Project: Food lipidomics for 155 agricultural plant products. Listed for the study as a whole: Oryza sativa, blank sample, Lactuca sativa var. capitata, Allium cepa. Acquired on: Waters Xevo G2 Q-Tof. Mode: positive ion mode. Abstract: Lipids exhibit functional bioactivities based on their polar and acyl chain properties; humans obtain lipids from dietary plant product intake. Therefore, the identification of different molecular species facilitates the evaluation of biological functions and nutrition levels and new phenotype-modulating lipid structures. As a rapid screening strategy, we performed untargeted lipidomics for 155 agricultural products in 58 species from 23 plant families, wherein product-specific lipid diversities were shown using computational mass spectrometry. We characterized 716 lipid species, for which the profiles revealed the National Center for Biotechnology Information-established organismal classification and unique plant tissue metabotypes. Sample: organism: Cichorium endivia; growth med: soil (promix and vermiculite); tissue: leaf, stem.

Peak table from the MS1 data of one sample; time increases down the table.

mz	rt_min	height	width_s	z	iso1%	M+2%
716.495	7.00	3.5e2	3	-	-	-
199.167	7.00	3.0e2	3	-	-	-
125.109	7.00	2.9e2	2	-	-	-
170.131	7.00	9.6e2	15	-	-	-
846.277	7.00	8.2e2	2	-	-	-
756.546	7.00	7.8e2	15	-	-	-
927.787	7.00	7.5e2	2	-	-	-
425.385	7.00	6.6e2	1	-	-	-
715.507	7.00	6.3e2	2	-	-	-
908.522	7.00	4.7e2	7	-	-	-
892.530	7.00	4.2e2	3	-	-	-
495.493	7.00	4.1e2	1	-	-	-
1460.964	7.00	3.7e2	3	-	-	-
712.485	7.01	1.1e3	33	-	-	-
188.958	7.01	7.1e2	13	-	-	-
901.514	7.01	4.6e2	2	-	-	-
830.696	7.01	4.4e2	3	-	-	-
766.487	7.01	4.0e2	1	-	-	-
537.523	7.01	3.4e2	4	-	-	-
719.461	7.01	3.1e2	3	-	-	-
884.708	7.01	1.0e3	6	-	-	-
872.703	7.01	9.2e2	4	-	-	-
1462.950	7.01	7.6e2	7	-	-	-
1061.825	7.01	4.3e2	3	-	-	-
512.538	7.01	3.2e2	2	-	-	-
149.933	7.03	8.9e2	13	-	-	-
724.654	7.03	7.2e2	3	-	-	-
713.498	7.03	3.9e2	5	-	-	-
443.368	7.03	3.3e2	12	-	-	-
747.600	7.04	1.1e3	6	-	-	-
885.715	7.04	5.6e2	5	-	-	-
552.566	7.04	4.5e2	6	-	-	-
597.478	7.04	3.9e2	6	-	-	-
1010.839	7.05	1.1e3	4	-	-	-
724.710	7.05	9.3e2	5	-	-	-
714.519	7.05	8.4e2	8	-	-	-
581.472	7.05	6.9e2	8	-	-	-
902.744	7.05	5.3e2	6	-	-	-
551.543	7.05	3.9e2	8	-	-	-
907.500	7.05	3.6e2	7	-	-	-
895.531	7.05	3.6e2	5	-	-	-
941.646	7.06	1.1e3	6	-	-	-
536.501	7.06	5.7e2	6	-	-	-
784.553	7.06	5.2e2	6	-	-	-
596.486	7.08	8.0e2	6	-	-	-
1011.827	7.08	6.2e2	6	-	-	-
780.529	7.08	4.7e2	4	-	-	-
241.202	7.08	3.4e2	6	-	-	-
715.496	7.09	6.5e2	6	-	-	-
1054.855	7.09	6.3e2	5	-	-	-
331.193	7.09	3.7e2	7	-	-	-
552.425	7.10	8.8e2	7	-	-	-
813.550	7.10	5.3e2	5	1	49	-
713.486	7.10	5.2e2	6	-	-	-
237.112	7.10	4.4e2	3	-	-	-
445.364	7.10	4.0e2	4	-	-	-
794.761	7.10	4.0e2	3	-	-	-
118.087	7.10	3.8e2	14	-	-	-
167.034	7.10	3.4e2	9	-	-	-
191.180	7.10	3.2e2	6	-	-	-
1469.958	7.10	3.1e2	6	-	-	-
896.534	7.10	3.1e2	9	-	-	-
575.511	7.11	1.3e3	5	-	-	-
593.626	7.11	1.2e3	7	1	46	-
826.657	7.11	6.5e2	6	-	-	-
700.600	7.11	6.1e2	6	-	-	-
603.580	7.11	5.9e2	7	-	-	-
619.621	7.11	5.8e2	8	-	-	-
397.375	7.11	3.4e2	5	-	-	-
593.613	7.12	1.3e3	6	-	-	-
1464.961	7.12	1.2e3	6	-	-	-
888.760	7.12	1.2e3	8	-	-	-
860.555	7.12	1.0e3	5	-	-	-
882.694	7.12	1.0e3	8	1	57	-
841.680	7.12	7.5e2	8	-	-	-
1462.974	7.12	6.4e2	4	-	-	-
872.723	7.12	5.7e2	7	-	-	-
789.450	7.12	4.7e2	4	-	-	-
872.685	7.12	4.1e2	7	-	-	-
818.693	7.12	4.0e2	6	-	-	-
633.612	7.12	3.3e2	9	-	-	-
259.240	7.12	3.2e2	7	-	-	-
147.927	7.13	1.0e3	5	-	-	-
577.566	7.13	8.6e2	8	-	-	-
576.589	7.13	8.3e2	5	-	-	-
535.515	7.13	8.1e2	7	-	-	-
604.593	7.13	4.3e2	5	-	-	-
870.704	7.13	3.2e2	7	-	-	-
845.731	7.15	1.3e3	4	1	38	-
712.482	7.15	1.1e3	8	-	-	-
1468.978	7.15	5.7e2	6	-	-	-
941.630	7.15	4.5e2	9	-	-	-
171.149	7.15	4.5e2	5	-	-	-
1036.847	7.15	4.2e2	4	-	-	-
1020.797	7.15	3.6e2	4	-	-	-
1131.858	7.15	3.2e2	4	-	-	-
895.678	7.18	1.0e3	6	1	62	-
715.514	7.18	6.6e2	3	-	-	-
784.571	7.18	6.0e2	11	-	-	-
873.616	7.18	5.5e2	8	-	-	-
